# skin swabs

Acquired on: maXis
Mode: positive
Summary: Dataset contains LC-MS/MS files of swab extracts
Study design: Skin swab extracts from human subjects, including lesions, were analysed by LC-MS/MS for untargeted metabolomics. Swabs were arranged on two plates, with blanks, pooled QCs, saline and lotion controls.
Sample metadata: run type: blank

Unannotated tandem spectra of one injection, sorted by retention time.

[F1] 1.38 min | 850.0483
MAJOR (> 30 %) at m/z 807.9985.
MODERATE (10–30 %) at m/z 245.9364,809.0131,675.9714.
MINOR (≤ 10 %) at m/z 490.8341,333.9848,391.9671,676.0293,765.9286,354.0906,388.9810,454.9239,227.9316,350.9865.

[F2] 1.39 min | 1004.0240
MAJOR (> 30 %) at m/z 943.9880.
MODERATE (10–30 %) at m/z 944.9916,944.0701.
MINOR (≤ 10 %) at m/z 543.8434,946.0067,961.0208,438.9233,711.7197,957.9797,341.9349,944.1466,921.9794,985.0462,825.9473.

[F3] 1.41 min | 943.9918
MAJOR (> 30 %) at m/z 943.9977.
MINOR (≤ 10 %) at m/z 863.6946,228.1218,658.9631,931.5101,849.5667,593.6202,925.1249.

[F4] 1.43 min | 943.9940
MAJOR (> 30 %) at m/z 943.9936.
MODERATE (10–30 %) at m/z 274.9417.
MINOR (≤ 10 %) at m/z 614.1055,537.7559,880.9266,524.6984,693.7451,618.7189.

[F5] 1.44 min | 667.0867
MAJOR (> 30 %) at m/z 622.0291.
MODERATE (10–30 %) at m/z 456.0025,477.9859.
MINOR (≤ 10 %) at m/z 475.9826,290.9226,606.6366,315.1893,415.9716,393.9639,429.9391,311.9715,338.8808,396.9438,228.9076.

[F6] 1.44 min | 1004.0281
MAJOR (> 30 %) at m/z 943.9941,945.0202.
MODERATE (10–30 %) at m/z 845.7819,342.8941.
MINOR (≤ 10 %) at m/z 883.5717,946.0261,814.6788,708.5317,341.9410,957.9963,709.9945,881.3542,943.9087,537.8211.

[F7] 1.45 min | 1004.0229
MAJOR (> 30 %) at m/z 943.9918.
MODERATE (10–30 %) at m/z 944.9901,385.9002.
MINOR (≤ 10 %) at m/z 228.1220,960.0179,913.5387,438.9666,958.0170,944.8657.

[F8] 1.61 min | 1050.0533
MAJOR (> 30 %) at m/z 129.0505.
MODERATE (10–30 %) at m/z 228.1169,383.7646,226.1084,275.0941,944.0023,976.7469,922.6724.
MINOR (≤ 10 %) at m/z 909.6468,171.0886,678.8963,687.1749,756.9020,925.8230.

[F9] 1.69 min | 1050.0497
MAJOR (> 30 %) at m/z 129.0496.
MODERATE (10–30 %) at m/z 943.9937,975.7383,636.9717,562.5552,989.9784,935.2155,1047.9312,922.2819.
MINOR (≤ 10 %) at m/z 932.5034,1022.8377.

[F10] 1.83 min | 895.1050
MAJOR (> 30 %) at m/z 807.9946,850.0593,517.8514.
MODERATE (10–30 %) at m/z 451.9607,851.0386,808.0649,173.0748,893.0035,226.0641,468.8901,676.8994,563.9734,276.9666,575.1089.

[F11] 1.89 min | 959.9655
MAJOR (> 30 %) at m/z 959.9590,958.0239.
MODERATE (10–30 %) at m/z 778.9636,872.0255,667.0001,897.8437,228.1317,760.6680,381.2025,923.1243.
MINOR (≤ 10 %) at m/z 543.9631,922.0276,462.7503,900.0793.

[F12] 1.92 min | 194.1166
MAJOR (> 30 %) at m/z 194.1187.
MODERATE (10–30 %) at m/z 173.5430,170.9755.

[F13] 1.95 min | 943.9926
MAJOR (> 30 %) at m/z 943.9935.
MODERATE (10–30 %) at m/z 468.8198.
MINOR (≤ 10 %) at m/z 857.0663,899.1462.

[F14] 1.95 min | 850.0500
MAJOR (> 30 %) at m/z 808.0061.
MODERATE (10–30 %) at m/z 675.9764,850.0596,810.0032,168.0822,389.9718,809.0072,432.8658,273.0226,676.0195,563.9639,299.9177,339.8615.
MINOR (≤ 10 %) at m/z 808.3015.

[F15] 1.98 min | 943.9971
MAJOR (> 30 %) at m/z 943.9941.
MODERATE (10–30 %) at m/z 761.7534.
MINOR (≤ 10 %) at m/z 555.9415,495.7401,391.9253,578.9807,383.8570,782.8693,845.0555,521.0352.

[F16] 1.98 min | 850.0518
MAJOR (> 30 %) at m/z 808.0090,850.0568.
MODERATE (10–30 %) at m/z 809.0147,245.9361,675.8933,227.9266,675.9992.
MINOR (≤ 10 %) at m/z 338.9209,212.0510,388.9866,761.9308,551.9954,563.9637,587.6657.

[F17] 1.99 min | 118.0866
MAJOR (> 30 %) at m/z 118.0878.
MODERATE (10–30 %) at m/z 117.0274.

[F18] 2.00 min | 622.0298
MAJOR (> 30 %) at m/z 622.0286.
MODERATE (10–30 %) at m/z 540.0111.
MINOR (≤ 10 %) at m/z 186.9647,228.9112,455.9892,285.9561,269.9395,558.0190,373.9617,393.9796,559.0209,477.9904,267.9362,225.9279.

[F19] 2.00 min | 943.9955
MAJOR (> 30 %) at m/z 943.9911.
MODERATE (10–30 %) at m/z 228.1171,258.8630,453.0055.
MINOR (≤ 10 %) at m/z 608.6042,886.8830,433.9374,560.9614,766.9041,838.5818,306.7694,936.2881,306.9064,325.1162.

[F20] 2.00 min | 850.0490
MAJOR (> 30 %) at m/z 808.0050,809.0017.
MODERATE (10–30 %) at m/z 850.0594,807.9001,564.9633,563.9620,432.9364.
MINOR (≤ 10 %) at m/z 226.1093,338.9369,655.9392,766.9499,228.1229,258.9567,229.1145.

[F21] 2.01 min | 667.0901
MAJOR (> 30 %) at m/z 622.0267.
MODERATE (10–30 %) at m/z 274.9373,477.9847.
MINOR (≤ 10 %) at m/z 623.0302,229.9221,541.0460,225.9243,364.9099,558.0123,455.9762,413.9713,477.2226,289.9881,169.9628.

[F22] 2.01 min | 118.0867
MAJOR (> 30 %) at m/z 118.0863.
MODERATE (10–30 %) at m/z 117.1091.
MINOR (≤ 10 %) at m/z 118.0473,118.1777.

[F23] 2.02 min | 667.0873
MAJOR (> 30 %) at m/z 622.0295.
MODERATE (10–30 %) at m/z 623.0370,393.9691.
MINOR (≤ 10 %) at m/z 478.0131,455.9770,540.0042,538.0170,365.9080,290.9295,541.0884,445.9142,614.9058,380.9065,393.8761.

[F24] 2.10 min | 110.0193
MAJOR (> 30 %) at m/z 110.0190,90.0064,96.0105,97.0283,87.0030.
MODERATE (10–30 %) at m/z 102.0322,100.8762.

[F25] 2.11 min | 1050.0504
MAJOR (> 30 %) at m/z 129.0519.
MODERATE (10–30 %) at m/z 125.0372,1005.9540.
MINOR (≤ 10 %) at m/z 676.2598,626.9510,682.0716,727.9142,784.8221,944.0172,502.7339,873.5659,764.7407,1022.7182.

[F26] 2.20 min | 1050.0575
MAJOR (> 30 %) at m/z 129.0511.
MODERATE (10–30 %) at m/z 342.9264,649.5487.
MINOR (≤ 10 %) at m/z 944.0094,131.0580,849.8233,570.2739,978.8947,127.0692,675.4340,784.7122.

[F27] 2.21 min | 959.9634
MAJOR (> 30 %) at m/z 959.9706.
MODERATE (10–30 %) at m/z 632.5804,330.9464.
MINOR (≤ 10 %) at m/z 310.7598,481.0867,949.8815,939.1331,922.0679,625.3340,958.0096,641.0200,600.8104,922.0261,940.9828.

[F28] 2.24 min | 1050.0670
MAJOR (> 30 %) at m/z 129.0518.
MODERATE (10–30 %) at m/z 352.0174,678.5905.
MINOR (≤ 10 %) at m/z 228.1165,948.3982,343.9919,956.6749,802.5848,625.6595,921.9948,726.6480,873.1242,943.9653,539.6107.

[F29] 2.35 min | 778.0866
MAJOR (> 30 %) at m/z 693.9891,778.0964.
MODERATE (10–30 %) at m/z 736.0145,234.8337,694.9951,485.1184,737.0723,429.9527,459.8435.
MINOR (≤ 10 %) at m/z 561.9852,695.9859.

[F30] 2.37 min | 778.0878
MAJOR (> 30 %) at m/z 693.9860,737.0461.
MODERATE (10–30 %) at m/z 275.0600,409.9359,504.0275,694.9335,615.0155,561.9722,694.9885,653.7136.

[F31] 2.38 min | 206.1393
MAJOR (> 30 %) at m/z 206.1377.
MINOR (≤ 10 %) at m/z 186.9553.

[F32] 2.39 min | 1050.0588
MAJOR (> 30 %) at m/z 129.0525.
MODERATE (10–30 %) at m/z 434.9631,696.7841,254.1047,824.7073,782.5521,789.9924,596.9495,580.0184,553.6698,897.7115.
MINOR (≤ 10 %) at m/z 1023.9852,376.8808,130.0820.

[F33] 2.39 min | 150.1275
MAJOR (> 30 %) at m/z 150.1283.
MODERATE (10–30 %) at m/z 121.9685.

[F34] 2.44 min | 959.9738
MAJOR (> 30 %) at m/z 959.9655.
MODERATE (10–30 %) at m/z 714.0092,544.4611,957.9800,431.8591,528.6973,621.7797,485.9648,768.8935.
MINOR (≤ 10 %) at m/z 731.1004,825.5258,657.9911,914.3605,208.0861.

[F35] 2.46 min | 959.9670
MAJOR (> 30 %) at m/z 959.9628.
MODERATE (10–30 %) at m/z 773.5848,675.8395,896.9876,749.7511,913.8126,510.8327,779.9281,825.9858,480.7179,545.0040,417.8825.
MINOR (≤ 10 %) at m/z 958.0131,712.5784.

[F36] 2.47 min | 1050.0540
MAJOR (> 30 %) at m/z 129.0537.
MODERATE (10–30 %) at m/z 1023.9396,889.1670,168.0605,733.7667,399.8122,995.9455,686.8705,844.3739,814.7492,944.9964.
MINOR (≤ 10 %) at m/z 1003.7907,943.9587,198.2238.

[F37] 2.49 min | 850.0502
MAJOR (> 30 %) at m/z 808.0001.
MODERATE (10–30 %) at m/z 809.0021,359.9393,850.0536.
MINOR (≤ 10 %) at m/z 675.9900,582.6778,563.9592,719.8741,547.1068,777.0453,767.9986,552.0128,807.9059,256.9669.

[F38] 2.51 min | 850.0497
MAJOR (> 30 %) at m/z 807.9996,850.0463.
MODERATE (10–30 %) at m/z 809.0182,319.9328,245.0154,695.9800.
MINOR (≤ 10 %) at m/z 579.7383,475.8699,819.5562,451.9472,809.9833,707.8973,807.8608,705.6622.

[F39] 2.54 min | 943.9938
MAJOR (> 30 %) at m/z 943.9973.
MODERATE (10–30 %) at m/z 533.8049.
MINOR (≤ 10 %) at m/z 433.9474,775.7018,667.1580,924.9421,427.0413,359.8598,769.6512,562.9242,644.0198,788.8589,596.9211,622.0131.

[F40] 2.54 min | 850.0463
MAJOR (> 30 %) at m/z 807.9938,850.0406,809.0027.
MODERATE (10–30 %) at m/z 675.9821,810.0137.
MINOR (≤ 10 %) at m/z 523.6285,319.9435,607.1013,225.8869,256.9056,267.9263,584.9850,228.9128,439.9952.

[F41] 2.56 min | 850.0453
MAJOR (> 30 %) at m/z 808.0004,850.0393,809.0013.
MODERATE (10–30 %) at m/z 675.9749,583.9832,268.9468.
MINOR (≤ 10 %) at m/z 304.9404,344.9269,307.9373,655.9756,797.8484,230.9245,432.9625,256.9684.

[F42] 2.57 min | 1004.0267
MAJOR (> 30 %) at m/z 943.9869,1000.5903.
MODERATE (10–30 %) at m/z 944.9886,226.1062,451.9356,733.9012.
MINOR (≤ 10 %) at m/z 84.0791,945.6856,943.8434,771.0109,957.9992,1001.9587,945.0504,411.8236.

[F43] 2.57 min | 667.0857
MAJOR (> 30 %) at m/z 622.0303.
MODERATE (10–30 %) at m/z 393.9732,623.0254,540.0397,442.0476,245.9305,311.1115,246.9295,416.9537,373.9632,401.9799,558.0079.
MINOR (≤ 10 %) at m/z 349.9670,290.8065.

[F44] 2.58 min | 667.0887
MAJOR (> 30 %) at m/z 622.0261.
MODERATE (10–30 %) at m/z 254.9168,475.9874,393.9688.
MINOR (≤ 10 %) at m/z 436.9380,623.0256,539.9936,624.0394,503.8434,330.9447,309.9494,544.0662,452.9838,329.9797.

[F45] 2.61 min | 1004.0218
MAJOR (> 30 %) at m/z 944.0084.
MODERATE (10–30 %) at m/z 944.9932,726.9472,139.0453,280.9740,363.2007,757.7255,928.4409,558.2001,735.6597,745.9067,944.9360,410.7398,793.7393.

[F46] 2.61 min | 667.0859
MAJOR (> 30 %) at m/z 622.0344.
MODERATE (10–30 %) at m/z 623.0305,621.9525.
MINOR (≤ 10 %) at m/z 478.0064,290.9726,592.9645,540.0067,393.9724,435.9677,455.9232,624.0272,248.9135,185.9830,232.9396.

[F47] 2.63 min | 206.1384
MAJOR (> 30 %) at m/z 206.1416.
MODERATE (10–30 %) at m/z 133.0298,195.0119,170.1125,187.0313.

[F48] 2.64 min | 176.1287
MAJOR (> 30 %) at m/z 176.1268.
MODERATE (10–30 %) at m/z 158.0016.
MINOR (≤ 10 %) at m/z 172.0340,140.0706,131.0679,141.9729,150.0210,133.9281,171.9187,116.9891,144.0402,159.1214,159.9664,92.8998.

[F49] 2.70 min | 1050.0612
MAJOR (> 30 %) at m/z 129.0521,130.0564.
MODERATE (10–30 %) at m/z 680.5021,600.8665,943.3882,660.0325,829.6439,468.7092,668.9088,454.9394.
MINOR (≤ 10 %) at m/z 807.4509,703.8276,797.4045,339.9185.

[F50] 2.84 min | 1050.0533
MAJOR (> 30 %) at m/z 129.0510.
MODERATE (10–30 %) at m/z 809.8873,618.1687,986.1841,790.7300,129.0736,368.1208,702.0112,946.6276,588.6664,945.0121,747.6046.
MINOR (≤ 10 %) at m/z 316.0912,859.4943.

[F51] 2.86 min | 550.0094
MAJOR (> 30 %) at m/z 526.9995,341.9397,467.0086,460.9806,550.0133,359.8560,342.8461,510.5030.
MODERATE (10–30 %) at m/z 319.9371,371.0988,538.5115,527.4922,229.9189,471.7084.

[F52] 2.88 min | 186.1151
MAJOR (> 30 %) at m/z 163.1140,168.0959,144.9557,128.9483,158.0363,164.1180,125.9853.
MODERATE (10–30 %) at m/z 146.1046,152.9760.

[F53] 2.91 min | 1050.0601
MAJOR (> 30 %) at m/z 129.0522.
MODERATE (10–30 %) at m/z 130.0555,390.9588,943.9760,338.9352,307.9372,593.7563,697.9855.
MINOR (≤ 10 %) at m/z 835.2134,775.7230,784.5589,574.8928,127.0497,644.7798.

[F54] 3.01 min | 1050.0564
MAJOR (> 30 %) at m/z 129.0533.
MODERATE (10–30 %) at m/z 562.8780,845.6628.
MINOR (≤ 10 %) at m/z 1005.9259,1024.5640,425.9411,647.6520,883.3877,861.6729,432.9235,783.8616,318.8025,507.9481,914.5029.

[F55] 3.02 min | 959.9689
MAJOR (> 30 %) at m/z 959.9684.
MODERATE (10–30 %) at m/z 695.9384,147.1128,360.9332,957.9726,846.9958,419.8505,624.9659,407.0944,481.9468,691.9606,777.4399,902.8018,698.8138.

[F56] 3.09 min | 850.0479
MAJOR (> 30 %) at m/z 808.0054,850.0457.
MODERATE (10–30 %) at m/z 809.0060,675.9872,140.0699,348.9863,228.1202,441.9827,611.0210,227.9272,449.9756,225.9367.
MINOR (≤ 10 %) at m/z 260.9572,319.9405.

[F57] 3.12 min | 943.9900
MAJOR (> 30 %) at m/z 943.9979.
MODERATE (10–30 %) at m/z 125.0312,534.8578.
MINOR (≤ 10 %) at m/z 324.2285,571.7576,463.2708,801.0600,660.7207,295.1979,358.2360,271.1523,196.0941,782.6146,244.9758.

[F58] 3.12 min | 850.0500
MAJOR (> 30 %) at m/z 808.0010,850.0446.
MODERATE (10–30 %) at m/z 808.9986,675.9807.
MINOR (≤ 10 %) at m/z 543.9630,694.0070,299.9335,318.9330,236.9576,635.9625,493.1546,655.9924,729.7726,433.0065.

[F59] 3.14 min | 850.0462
MAJOR (> 30 %) at m/z 807.9976.
MODERATE (10–30 %) at m/z 850.0494,809.0089.
MINOR (≤ 10 %) at m/z 449.9381,236.9629,194.9610,226.1068,319.9394,299.9316,807.9224,337.9528,245.9311,502.9748,228.9071.

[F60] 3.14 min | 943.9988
MAJOR (> 30 %) at m/z 943.9926.
MODERATE (10–30 %) at m/z 98.9955.
MINOR (≤ 10 %) at m/z 725.6830,441.9609,687.3610,229.1278,518.5712,584.0450,469.9952,762.6283,756.6504,627.5184,531.7270,898.0656.

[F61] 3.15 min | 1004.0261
MAJOR (> 30 %) at m/z 943.9931,944.9875.
MODERATE (10–30 %) at m/z 769.3716,528.8442,944.1437,757.7245.
MINOR (≤ 10 %) at m/z 403.8645,387.1671,82.9433,945.8748,922.0204,653.1309,945.9733,578.7767.

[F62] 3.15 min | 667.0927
MAJOR (> 30 %) at m/z 622.0303.
MODERATE (10–30 %) at m/z 477.9768,246.9268,336.9109,413.9841,415.9634,268.9203,391.9756,285.9509,623.0362,228.9148,483.1430,554.9413.
MINOR (≤ 10 %) at m/z 623.8517.

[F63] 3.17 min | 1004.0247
MAJOR (> 30 %) at m/z 943.9859,944.9963.
MODERATE (10–30 %) at m/z 80.9474.
MINOR (≤ 10 %) at m/z 86.0881,256.1285,226.0995,616.8365,806.0178,596.0902,756.3640,822.8665,844.2982,388.7030,708.9994.

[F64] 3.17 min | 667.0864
MAJOR (> 30 %) at m/z 622.0358.
MODERATE (10–30 %) at m/z 351.9581,623.0335,371.9824,169.0464,410.8361,204.9724,100.9463,381.0223,478.9852,483.1765,196.0288,288.9322,393.9630.

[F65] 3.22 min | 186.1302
MAJOR (> 30 %) at m/z 186.1281,163.1158,145.9304.
MODERATE (10–30 %) at m/z 99.0678,103.0564,164.1153,142.0877,168.1039,127.0962,140.0708,143.9366,181.1266,132.9827,145.1031.

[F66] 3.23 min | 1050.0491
MAJOR (> 30 %) at m/z 129.0517,130.0562,789.7747.
MODERATE (10–30 %) at m/z 551.8500,888.5165,907.2077,481.0550,574.9896,694.6933,742.6237,521.0052,741.7896,631.7944,497.2608.

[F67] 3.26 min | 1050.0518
MAJOR (> 30 %) at m/z 129.0528.
MODERATE (10–30 %) at m/z 665.9326,130.0520,128.0305,961.4862,738.7428.
MINOR (≤ 10 %) at m/z 944.9721,872.0253,654.8666,892.8623,761.5960,882.3032,944.0181,902.8593.

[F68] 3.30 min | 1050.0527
MAJOR (> 30 %) at m/z 129.0537.
MODERATE (10–30 %) at m/z 580.5108,849.4014,964.2773,124.0384,316.8122,227.1056,778.6453.
MINOR (≤ 10 %) at m/z 1011.9259,762.9609,1006.9850,830.3954,872.7725,226.1139.

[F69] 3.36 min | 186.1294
MAJOR (> 30 %) at m/z 186.1321,163.1182,145.1057,181.1252.
MODERATE (10–30 %) at m/z 156.9797,135.0781,127.0909,164.1148,182.1275,143.9603,159.1185,79.0209,140.0679,149.9632.

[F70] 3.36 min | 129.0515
MAJOR (> 30 %) at m/z 129.0584,129.0938.

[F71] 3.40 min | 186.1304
MAJOR (> 30 %) at m/z 186.1316,163.1139.
MODERATE (10–30 %) at m/z 170.9903,127.0958,161.0980,145.1020,169.0586,180.9872,99.0598,139.0761.
MINOR (≤ 10 %) at m/z 171.0637,145.0875,151.0120.

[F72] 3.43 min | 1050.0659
MAJOR (> 30 %) at m/z 129.0518,650.5994,130.0647,414.7767.
MODERATE (10–30 %) at m/z 775.8094,632.7673,226.1212,265.1080,927.7888,744.6138,854.5492,1005.9455,944.0126,865.9816.

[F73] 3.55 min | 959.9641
MAJOR (> 30 %) at m/z 228.0699,421.8087,322.9435,334.9643,516.0963,957.9727,431.9358,466.0448,825.9729,756.6083,939.8670,782.8472,658.5270,715.7152.

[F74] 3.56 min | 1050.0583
MAJOR (> 30 %) at m/z 129.0520.
MODERATE (10–30 %) at m/z 198.1216,944.0040,830.5181,925.0222,227.1100,547.7652,126.0527,706.5925,577.8369,130.0534,228.1226,835.7148,756.6984.

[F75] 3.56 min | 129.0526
MAJOR (> 30 %) at m/z 129.0515.
MODERATE (10–30 %) at m/z 78.9929.

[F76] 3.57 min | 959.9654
MAJOR (> 30 %) at m/z 959.9715.
MODERATE (10–30 %) at m/z 299.9229,686.6659,337.1092,345.9213,632.4830.
MINOR (≤ 10 %) at m/z 843.7095,600.9426,378.1290,717.8380,475.7283,668.7826,865.8687,796.7203.

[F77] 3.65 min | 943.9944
MAJOR (> 30 %) at m/z 943.9900.
MODERATE (10–30 %) at m/z 115.0334.
MINOR (≤ 10 %) at m/z 938.9354,541.7978,459.0692,503.0446,239.1198,256.1137,667.8885,696.5917,441.0058,863.9714,459.9675,523.8516.

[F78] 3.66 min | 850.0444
MAJOR (> 30 %) at m/z 807.9984.
MODERATE (10–30 %) at m/z 808.9954,850.0529.
MINOR (≤ 10 %) at m/z 544.0002,675.9841,565.9860,226.1016,451.9557,472.9878,506.8666,267.9867,359.0179,523.9424,584.7490.

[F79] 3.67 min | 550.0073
MAJOR (> 30 %) at m/z 115.9577,526.9987,201.0436,528.4880,511.2063,530.5139,513.5590.
MODERATE (10–30 %) at m/z 513.2643,473.7539,537.5227,529.5870.
MINOR (≤ 10 %) at m/z 416.9630,526.0006.

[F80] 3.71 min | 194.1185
MAJOR (> 30 %) at m/z 194.1200.
MODERATE (10–30 %) at m/z 173.0249.
MINOR (≤ 10 %) at m/z 154.9738.

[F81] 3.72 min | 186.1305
MAJOR (> 30 %) at m/z 186.1320,163.1163,145.1046,127.0951.
MODERATE (10–30 %) at m/z 145.1274,164.1184,99.0644,146.1039,145.9212.
MINOR (≤ 10 %) at m/z 75.0268,144.9944,94.0437,165.1063,159.1197.

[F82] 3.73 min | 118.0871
MAJOR (> 30 %) at m/z 118.0866.
MODERATE (10–30 %) at m/z 107.5254.

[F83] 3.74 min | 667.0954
MAJOR (> 30 %) at m/z 622.0292.
MODERATE (10–30 %) at m/z 623.0417,477.0016,478.0069,413.9765.
MINOR (≤ 10 %) at m/z 298.9767,113.0596,268.9325,657.8656,602.0131,572.3068,309.9560,624.0253,336.1022.

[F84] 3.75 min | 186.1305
MAJOR (> 30 %) at m/z 186.1295,163.1152,145.1054.
MINOR (≤ 10 %) at m/z 75.0251,168.0992,141.9593,140.0934,96.9586,80.9477,84.9530,75.0474,164.1215,163.1405,119.9742.

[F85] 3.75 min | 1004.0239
MAJOR (> 30 %) at m/z 943.9973,944.9941.
MODERATE (10–30 %) at m/z 563.1465,228.1246,919.6595,937.9290,800.1155,718.7656,786.8730,560.6491,286.8477,949.9222.
MINOR (≤ 10 %) at m/z 923.8765,577.9152.

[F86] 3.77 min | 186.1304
MAJOR (> 30 %) at m/z 163.1135,186.1306,145.1044.
MODERATE (10–30 %) at m/z 99.0627,146.1031,181.1275.
MINOR (≤ 10 %) at m/z 145.9542,164.1125,163.9632,101.0627,162.0079,182.0817,146.9592,127.0919.

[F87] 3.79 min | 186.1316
MAJOR (> 30 %) at m/z 186.1314,163.1152.
MODERATE (10–30 %) at m/z 145.1053,75.0264,164.1165.
MINOR (≤ 10 %) at m/z 99.0618,145.1257,127.0982,145.9541,144.9925,103.0607,146.1031,145.0850,161.9739.

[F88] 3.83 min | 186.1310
MAJOR (> 30 %) at m/z 186.1324,163.1111,127.0931,145.1065.
MODERATE (10–30 %) at m/z 164.1241.
MINOR (≤ 10 %) at m/z 163.9409.

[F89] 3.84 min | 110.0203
MAJOR (> 30 %) at m/z 98.5115.
MODERATE (10–30 %) at m/z 89.5029.
MINOR (≤ 10 %) at m/z 89.5784,87.0021,89.6050.

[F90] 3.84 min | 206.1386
MAJOR (> 30 %) at m/z 206.1410.
MODERATE (10–30 %) at m/z 188.1335.

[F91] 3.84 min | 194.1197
MAJOR (> 30 %) at m/z 194.1163,135.0463.
MODERATE (10–30 %) at m/z 159.1005,133.9695.
